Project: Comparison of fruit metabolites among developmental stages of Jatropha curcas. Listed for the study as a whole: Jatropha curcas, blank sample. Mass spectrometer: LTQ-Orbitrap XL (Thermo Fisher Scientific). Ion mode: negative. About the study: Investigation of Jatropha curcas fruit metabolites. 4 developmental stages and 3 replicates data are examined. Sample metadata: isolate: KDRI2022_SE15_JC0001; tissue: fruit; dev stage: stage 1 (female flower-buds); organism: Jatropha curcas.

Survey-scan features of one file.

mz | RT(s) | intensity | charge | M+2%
160.956 | 52 | 2.3e6 | - | -
160.956 | 71 | 2.0e6 | - | -
160.956 | 190 | 1.8e6 | - | -
462.081 | 281 | 1.3e6 | 1 | 17
158.978 | 283 | 8.6e6 | - | -
502.916 | 297 | 2.9e6 | - | -
500.919 | 299 | 5.9e6 | - | -
158.978 | 301 | 1.2e7 | 1 | 14
586.904 | 301 | 1.4e6 | - | -
272.959 | 302 | 2.1e7 | 1 | 28
386.939 | 302 | 9.5e6 | 1 | 41
501.920 | 302 | 3.4e6 | - | -
472.924 | 302 | 1.6e6 | 1 | 48
159.979 | 302 | 1.4e6 | 1 | -
278.915 | 307 | 3.5e6 | 1 | 24
392.895 | 307 | 2.6e6 | 1 | 40
210.940 | 308 | 5.2e6 | 1 | 13
398.851 | 308 | 1.7e6 | - | -
330.877 | 310 | 2.0e6 | 1 | 25
354.844 | 310 | 1.5e6 | 1 | 23
262.902 | 312 | 6.3e6 | 1 | 10
434.800 | 312 | 2.2e6 | 1 | 29
314.864 | 314 | 5.6e6 | 1 | 8
412.831 | 314 | 1.5e6 | 1 | 19
292.894 | 315 | 1.9e6 | - | -
194.927 | 317 | 1.5e7 | - | -
218.962 | 317 | 2.9e6 | 1 | 58
142.965 | 317 | 2.6e6 | - | -
446.069 | 317 | 1.9e6 | 1 | 7
330.850 | 319 | 2.1e6 | - | -
232.883 | 321 | 5.1e6 | - | -
368.806 | 321 | 1.7e6 | - | -
180.921 | 322 | 7.7e6 | - | -
128.959 | 322 | 3.0e6 | - | -
316.844 | 322 | 2.5e6 | - | -
164.947 | 322 | 1.4e6 | - | -
354.800 | 322 | 1.4e6 | - | -
264.882 | 324 | 3.0e6 | - | -
302.838 | 324 | 2.3e6 | - | -
128.959 | 326 | 1.6e7 | - | -
386.799 | 326 | 1.8e6 | - | -
470.761 | 326 | 1.3e6 | - | -
112.986 | 328 | 1.7e6 | - | -
364.869 | 329 | 1.6e6 | 1 | 18
280.908 | 329 | 1.5e6 | 1 | 12
128.960 | 331 | 2.2e7 | 1 | 7
212.921 | 331 | 8.5e6 | 1 | 13
296.882 | 331 | 8.2e6 | 1 | 20
380.843 | 331 | 6.1e6 | 1 | 25
464.804 | 331 | 4.1e6 | 1 | 32
548.765 | 331 | 2.9e6 | 1 | 35
632.727 | 331 | 1.9e6 | 1 | 48
259.022 | 331 | 1.6e6 | 1 | -
565.047 | 331 | 1.6e6 | 1 | -
264.892 | 336 | 6.5e6 | - | -
348.853 | 336 | 4.7e6 | 1 | 23
316.863 | 336 | 3.3e6 | - | -
432.814 | 336 | 3.2e6 | 1 | 27
400.824 | 336 | 2.9e6 | - | -
142.975 | 336 | 2.3e6 | - | -
484.786 | 336 | 2.2e6 | - | -
232.902 | 336 | 2.1e6 | - | -
516.775 | 336 | 1.6e6 | - | -
118.931 | 340 | 2.2e6 | - | -
173.104 | 340 | 2.1e6 | - | -
170.902 | 342 | 2.0e6 | - | -
110.899 | 343 | 1.4e6 | - | -
288.965 | 345 | 2.6e6 | 1 | 72
350.965 | 345 | 1.7e6 | 1 | 34
215.033 | 347 | 4.0e7 | 1 | 32
209.030 | 347 | 3.9e6 | - | -
395.096 | 347 | 2.7e6 | 1 | 29
186.965 | 347 | 2.0e6 | - | -
312.093 | 348 | 4.1e6 | 1 | -
277.033 | 348 | 3.3e6 | 1 | 2
389.093 | 348 | 1.6e6 | 1 | -
132.030 | 350 | 1.3e7 | 1 | -
230.007 | 350 | 3.5e6 | - | -
191.020 | 350 | 3.4e6 | 1 | -
194.946 | 350 | 3.2e6 | - | -
357.103 | 350 | 1.9e6 | 1 | -
186.965 | 352 | 1.0e7 | 1 | 1
599.122 | 352 | 3.5e6 | 1 | -
243.039 | 352 | 2.6e6 | 1 | 28
181.038 | 352 | 2.5e6 | 1 | 30
222.025 | 352 | 1.4e6 | - | -
145.062 | 353 | 3.4e6 | 1 | -
591.141 | 353 | 2.7e6 | 1 | -
235.057 | 353 | 2.7e6 | 1 | -
178.983 | 353 | 2.1e6 | 1 | -
216.939 | 353 | 1.8e6 | - | -
501.145 | 355 | 6.4e6 | 1 | 2
359.083 | 355 | 1.5e6 | 1 | -
209.030 | 357 | 1.1e7 | 1 | 2
282.083 | 358 | 3.3e6 | 1 | -
228.064 | 358 | 2.2e6 | 1 | 26
179.056 | 360 | 5.7e6 | - | -
146.046 | 360 | 2.7e6 | 1 | -
285.046 | 360 | 1.9e6 | 1 | -
195.051 | 363 | 3.3e7 | 1 | 1
196.054 | 363 | 2.1e6 | 1 | -
326.109 | 363 | 1.8e6 | 1 | -
269.051 | 365 | 4.1e7 | 1 | 2
375.114 | 365 | 6.0e6 | 1 | 2
505.140 | 367 | 4.8e6 | 1 | 3
451.122 | 368 | 3.4e6 | 1 | 26
653.214 | 368 | 1.4e6 | 1 | -
461.151 | 370 | 4.1e6 | 1 | 3
239.077 | 370 | 1.7e6 | 1 | -
225.061 | 371 | 3.7e7 | 1 | 2
179.056 | 371 | 1.8e7 | 1 | 1
417.125 | 371 | 9.6e6 | 1 | 2
237.061 | 371 | 9.4e6 | 1 | 1
277.033 | 371 | 2.6e6 | - | -
528.165 | 371 | 2.0e6 | 1 | 4
161.046 | 371 | 1.7e6 | 1 | -
165.040 | 373 | 2.8e7 | 1 | 1
345.104 | 373 | 1.5e7 | 1 | 2
313.089 | 373 | 2.3e6 | 1 | -
591.200 | 373 | 2.1e6 | 1 | -
133.026 | 373 | 1.4e6 | - | -
382.135 | 375 | 1.2e7 | 1 | 1
355.110 | 375 | 1.1e7 | 1 | 1
202.072 | 375 | 1.0e7 | 1 | 1
517.163 | 375 | 4.5e6 | - | -
135.030 | 375 | 2.3e6 | - | -
544.188 | 375 | 1.9e6 | 1 | -
331.088 | 375 | 1.7e6 | 1 | -
175.047 | 376 | 1.1e7 | 1 | 1
351.102 | 376 | 9.5e6 | 1 | -
378.126 | 376 | 5.3e6 | 1 | -
132.041 | 376 | 2.2e6 | 1 | -
413.116 | 376 | 2.1e6 | 1 | -
207.051 | 376 | 1.9e6 | 1 | -
489.168 | 376 | 1.6e6 | 1 | -
403.109 | 376 | 1.3e6 | 1 | -
693.217 | 376 | 1.3e6 | 1 | 7
223.046 | 378 | 1.1e7 | 1 | 1
527.156 | 378 | 1.4e6 | - | -
265.042 | 380 | 1.3e6 | - | -
135.030 | 381 | 1.4e7 | 1 | 1
315.093 | 381 | 5.2e6 | 1 | -
1013.246 | 381 | 2.2e6 | 1 | 12
311.084 | 381 | 1.6e6 | - | -
459.135 | 381 | 1.4e6 | 1 | -
135.030 | 383 | 1.6e7 | 1 | 1
271.067 | 383 | 1.7e6 | 1 | -
299.098 | 385 | 4.5e6 | 1 | -
389.130 | 385 | 2.7e6 | 1 | -
859.279 | 385 | 1.7e6 | 1 | 8
343.088 | 385 | 1.3e6 | 1 | -
477.145 | 386 | 1.3e7 | 1 | 2
609.187 | 388 | 9.6e6 | 1 | 4
267.072 | 388 | 3.7e6 | 1 | -
951.303 | 388 | 2.4e6 | 1 | 10
387.114 | 390 | 3.0e7 | 1 | 2
729.229 | 390 | 2.2e7 | 1 | 6
431.104 | 390 | 9.7e6 | 1 | 3
341.109 | 390 | 6.1e6 | 1 | 2
683.224 | 390 | 4.0e6 | 1 | 5
719.201 | 390 | 3.6e6 | 1 | 22
377.085 | 390 | 3.4e6 | 1 | 27
773.220 | 390 | 1.9e6 | 1 | 7
690.218 | 392 | 1.8e6 | 1 | 6
533.135 | 392 | 1.4e6 | 1 | -
191.020 | 393 | 2.7e6 | 1 | -
191.056 | 395 | 2.5e7 | - | -
933.293 | 395 | 1.7e6 | 1 | 13
533.171 | 396 | 1.6e7 | 1 | 3
591.177 | 396 | 3.2e6 | 1 | 4
426.022 | 396 | 3.1e6 | 1 | -
359.119 | 396 | 2.5e6 | 1 | -
505.177 | 398 | 1.9e7 | 1 | 3
281.051 | 398 | 4.6e6 | 1 | 1
383.127 | 399 | 1.6e6 | - | -
383.119 | 401 | 1.3e8 | 1 | 2
191.056 | 401 | 1.1e8 | 1 | 1
192.059 | 401 | 8.8e6 | 1 | 1
695.224 | 401 | 3.0e6 | 1 | 5
297.083 | 404 | 3.6e6 | 1 | -
179.056 | 405 | 3.7e7 | 1 | 1
371.119 | 405 | 2.0e7 | 1 | 1
520.166 | 405 | 4.8e6 | 1 | 3
105.019 | 405 | 3.8e6 | 1 | -
508.167 | 405 | 1.5e6 | 1 | -
328.104 | 407 | 6.7e6 | 1 | 1
205.035 | 407 | 3.1e6 | 1 | -
316.104 | 407 | 2.0e6 | 1 | -
415.109 | 410 | 1.2e7 | 1 | 2
251.041 | 410 | 3.4e6 | 1 | 2
182.046 | 410 | 2.7e6 | 1 | -
812.209 | 410 | 1.5e6 | 1 | 9
403.109 | 410 | 1.5e6 | 1 | -
329.072 | 410 | 1.3e6 | 1 | -
173.009 | 412 | 2.5e6 | 1 | -
269.051 | 412 | 2.5e6 | 1 | -
675.161 | 413 | 6.4e6 | 1 | 5
223.046 | 413 | 4.9e6 | 1 | 1
236.023 | 413 | 1.9e6 | - | -
742.067 | 413 | 1.8e6 | 1 | -
313.041 | 413 | 1.4e6 | 1 | -
149.045 | 415 | 6.7e6 | - | -
173.093 | 415 | 5.7e6 | 1 | -
401.129 | 415 | 4.5e6 | 1 | 3
397.146 | 415 | 3.2e6 | 1 | -
209.066 | 417 | 3.6e7 | 1 | 1
419.140 | 417 | 8.8e6 | 1 | -
433.119 | 417 | 4.3e6 | 1 | -
383.167 | 417 | 1.7e6 | 1 | -
149.045 | 418 | 1.4e7 | 1 | 2
927.282 | 418 | 1.9e6 | 1 | 12
401.093 | 420 | 5.5e6 | 1 | 2
359.119 | 420 | 5.5e6 | 1 | -
389.129 | 420 | 3.5e6 | 1 | -
373.098 | 420 | 2.3e6 | 1 | -
341.108 | 420 | 1.7e6 | 1 | -
149.045 | 421 | 3.6e7 | 1 | 1
299.098 | 421 | 6.5e6 | 1 | -
329.109 | 421 | 3.6e6 | 1 | -
1059.324 | 421 | 2.1e6 | 1 | 17
220.046 | 421 | 1.3e6 | 1 | -
341.072 | 423 | 1.5e7 | 1 | 2
371.083 | 423 | 6.3e6 | 1 | -
383.083 | 423 | 2.0e6 | - | -
281.015 | 423 | 1.3e6 | - | -
336.057 | 424 | 1.5e7 | - | -
529.104 | 424 | 4.6e6 | 1 | -
237.025 | 424 | 2.6e6 | - | -
219.014 | 424 | 1.4e6 | 1 | -
882.272 | 424 | 1.3e6 | 1 | -
487.130 | 424 | 1.3e6 | - | -
325.041 | 426 | 5.9e6 | 1 | 1
337.077 | 426 | 3.5e6 | 1 | -
191.020 | 426 | 2.7e6 | 1 | -
471.098 | 428 | 5.1e6 | 1 | -
579.177 | 428 | 1.3e6 | - | -
133.014 | 429 | 1.1e8 | 1 | 1
267.035 | 431 | 7.8e6 | 1 | 2
133.014 | 434 | 8.3e7 | 1 | -
611.143 | 436 | 6.3e6 | 1 | 7
115.004 | 436 | 5.2e6 | - | -
145.014 | 439 | 2.9e6 | - | -
179.056 | 441 | 4.2e6 | - | -
133.014 | 442 | 5.0e7 | - | -
145.014 | 447 | 5.8e6 | 1 | -
207.051 | 449 | 2.0e6 | - | -
161.045 | 449 | 1.4e6 | - | -
133.014 | 454 | 3.0e7 | - | -
115.004 | 454 | 2.8e6 | - | -
133.014 | 468 | 4.0e7 | - | -
304.991 | 468 | 2.6e6 | 1 | 2
115.004 | 470 | 3.2e6 | - | -
133.014 | 477 | 3.3e7 | - | -
203.019 | 508 | 6.3e6 | 1 | -
145.014 | 508 | 1.3e6 | - | -
348.101 | 510 | 4.1e6 | 1 | -
133.050 | 520 | 5.5e6 | 1 | 1
111.009 | 526 | 2.9e6 | - | -
421.001 | 531 | 2.0e6 | - | -
191.019 | 537 | 8.0e7 | 1 | 1
383.045 | 537 | 1.1e7 | 1 | 2
111.009 | 537 | 6.8e6 | 1 | 1
129.019 | 539 | 1.5e6 | 1 | -
218.962 | 566 | 5.1e6 | 1 | -
348.101 | 568 | 4.3e6 | 1 | 4
160.956 | 570 | 1.4e6 | 1 | -
337.077 | 575 | 1.5e6 | 1 | -
133.050 | 577 | 5.4e6 | 1 | 3
134.047 | 577 | 4.2e6 | 1 | -
854.127 | 578 | 1.8e6 | 1 | 7
203.019 | 580 | 1.6e6 | - | -
395.046 | 580 | 1.3e6 | 1 | -
191.019 | 583 | 9.4e7 | 1 | 1
383.046 | 583 | 1.3e7 | 1 | 2
111.009 | 583 | 7.9e6 | 1 | -
129.019 | 583 | 1.8e6 | 1 | -
133.050 | 604 | 2.1e6 | 1 | -
133.050 | 611 | 2.6e6 | 1 | -
160.956 | 620 | 1.6e6 | - | -
128.035 | 630 | 1.5e6 | - | -
611.142 | 635 | 9.2e6 | 1 | 7
348.101 | 644 | 5.4e6 | - | -
218.962 | 653 | 5.7e6 | - | -
220.959 | 653 | 3.6e6 | 1 | -
160.956 | 655 | 1.5e6 | - | -
179.056 | 679 | 2.9e6 | - | -
326.012 | 685 | 1.3e6 | - | -
160.956 | 692 | 1.4e6 | - | -
289.067 | 699 | 2.0e7 | 1 | 2
243.062 | 699 | 9.9e6 | 1 | 1
592.170 | 699 | 6.4e6 | 1 | 3
279.038 | 699 | 5.2e6 | 1 | 28
463.030 | 699 | 2.7e6 | 1 | 62
117.019 | 699 | 2.3e6 | - | -
361.088 | 702 | 3.0e6 | 1 | -
117.019 | 706 | 9.4e6 | - | -
147.030 | 706 | 2.7e6 | 1 | -
117.019 | 711 | 1.2e7 | 1 | 1
182.993 | 714 | 9.3e6 | 1 | 1
366.993 | 714 | 1.3e6 | 1 | -
182.993 | 716 | 7.9e6 | 1 | 1
174.077 | 730 | 7.6e6 | 1 | 1
161.045 | 730 | 5.2e6 | - | -
115.004 | 730 | 4.6e6 | - | -
182.993 | 730 | 4.1e6 | 1 | -
331.066 | 732 | 1.7e6 | 1 | -
515.160 | 734 | 1.5e6 | 1 | -
161.045 | 737 | 1.2e7 | 1 | 1
133.050 | 737 | 2.8e6 | 1 | -
493.118 | 739 | 2.7e6 | 1 | 2
115.004 | 741 | 7.3e6 | 1 | -
464.112 | 741 | 2.2e6 | 1 | 4
231.014 | 741 | 1.4e6 | 1 | -
312.094 | 744 | 8.2e6 | 1 | 1
382.099 | 744 | 2.9e6 | 1 | -
615.197 | 744 | 1.8e6 | 1 | -
302.065 | 744 | 1.6e6 | 1 | 28
297.118 | 748 | 1.3e6 | 1 | -
161.045 | 753 | 3.5e6 | - | -
309.118 | 753 | 1.7e6 | 1 | -
493.118 | 757 | 3.0e6 | 1 | 3
641.192 | 757 | 1.4e6 | 1 | 5
367.043 | 758 | 2.4e6 | 1 | 31
328.090 | 761 | 1.4e6 | 1 | -
282.084 | 761 | 1.3e6 | 1 | -
614.157 | 763 | 4.6e6 | 1 | 3
946.231 | 763 | 1.5e6 | 1 | 11
331.066 | 765 | 5.4e7 | 1 | 2
663.140 | 765 | 5.0e7 | 1 | 6
995.213 | 765 | 1.8e6 | 1 | 15
551.035 | 765 | 1.5e6 | 1 | 67
680.175 | 766 | 3.3e6 | 1 | 3
479.139 | 766 | 1.6e6 | 1 | 3
147.066 | 768 | 1.6e6 | 1 | -
295.103 | 789 | 2.4e6 | 1 | -
462.208 | 792 | 2.6e6 | 1 | -
325.113 | 794 | 1.6e6 | 1 | -
331.066 | 796 | 1.1e7 | 1 | 2
169.014 | 799 | 2.5e6 | - | -
490.979 | 804 | 2.1e7 | 1 | 8
244.986 | 804 | 1.9e7 | 1 | -
411.023 | 804 | 5.4e6 | - | -
241.002 | 804 | 3.0e6 | 1 | 3
245.488 | 804 | 2.6e6 | 2 | -
245.984 | 804 | 1.7e6 | - | -
368.098 | 817 | 2.3e7 | 1 | 1
737.202 | 817 | 6.6e6 | 1 | 7
717.206 | 819 | 2.0e6 | 1 | 7
404.074 | 819 | 1.5e6 | 1 | 25
331.066 | 828 | 9.3e6 | 1 | 1
493.118 | 831 | 2.5e6 | 1 | 3
348.101 | 835 | 5.1e6 | 1 | 4
323.134 | 843 | 5.6e6 | 1 | -
667.207 | 847 | 1.4e6 | 1 | -
343.066 | 850 | 3.1e7 | 1 | 2
687.139 | 850 | 1.0e7 | 1 | 5
692.175 | 850 | 2.8e6 | 1 | 5
587.124 | 850 | 1.3e6 | 1 | 5
389.072 | 850 | 1.3e6 | 1 | -
169.014 | 852 | 9.5e6 | - | -
513.087 | 853 | 3.6e6 | 1 | 3
125.024 | 853 | 2.0e6 | - | -
481.097 | 857 | 3.5e6 | 1 | 2
169.014 | 858 | 4.7e7 | 1 | 1
339.035 | 858 | 1.1e7 | 1 | 1
198.988 | 858 | 5.6e6 | - | -
518.122 | 858 | 3.7e6 | 1 | 4
198.988 | 862 | 1.7e7 | 1 | 1
411.150 | 863 | 1.3e6 | 1 | -
127.004 | 865 | 1.5e6 | 1 | -
411.023 | 867 | 7.9e6 | 1 | 3
865.196 | 873 | 1.6e6 | 1 | 14
487.108 | 877 | 2.2e6 | 1 | 3
160.956 | 882 | 1.4e6 | - | -
348.101 | 884 | 4.9e6 | - | -
179.056 | 884 | 2.3e6 | - | -
175.061 | 886 | 1.3e6 | - | -
170.046 | 891 | 3.4e6 | 1 | -
382.099 | 895 | 1.3e6 | 1 | -
368.098 | 900 | 3.4e6 | - | -
831.087 | 900 | 3.0e6 | 1 | 11
414.103 | 900 | 2.2e6 | 1 | 1
218.103 | 905 | 1.2e7 | 1 | 1
437.213 | 905 | 2.9e6 | 1 | -
567.211 | 905 | 1.8e6 | 1 | 4
331.066 | 914 | 3.6e6 | 1 | -
817.072 | 918 | 2.6e6 | 1 | 11
483.076 | 918 | 2.6e6 | 1 | 3
797.176 | 918 | 1.6e6 | 1 | 8
341.090 | 923 | 2.8e6 | 1 | 4
131.035 | 923 | 2.7e6 | - | -
759.196 | 927 | 1.0e7 | 1 | 7
131.035 | 930 | 1.5e7 | 1 | 1
500.139 | 932 | 2.5e7 | 1 | 3
869.245 | 932 | 1.7e6 | 1 | 11
783.208 | 933 | 1.2e7 | 1 | 6
206.046 | 933 | 9.6e6 | - | -
368.098 | 933 | 7.6e6 | 1 | 1
498.124 | 933 | 5.6e6 | 1 | -
737.203 | 933 | 2.4e6 | 1 | 8
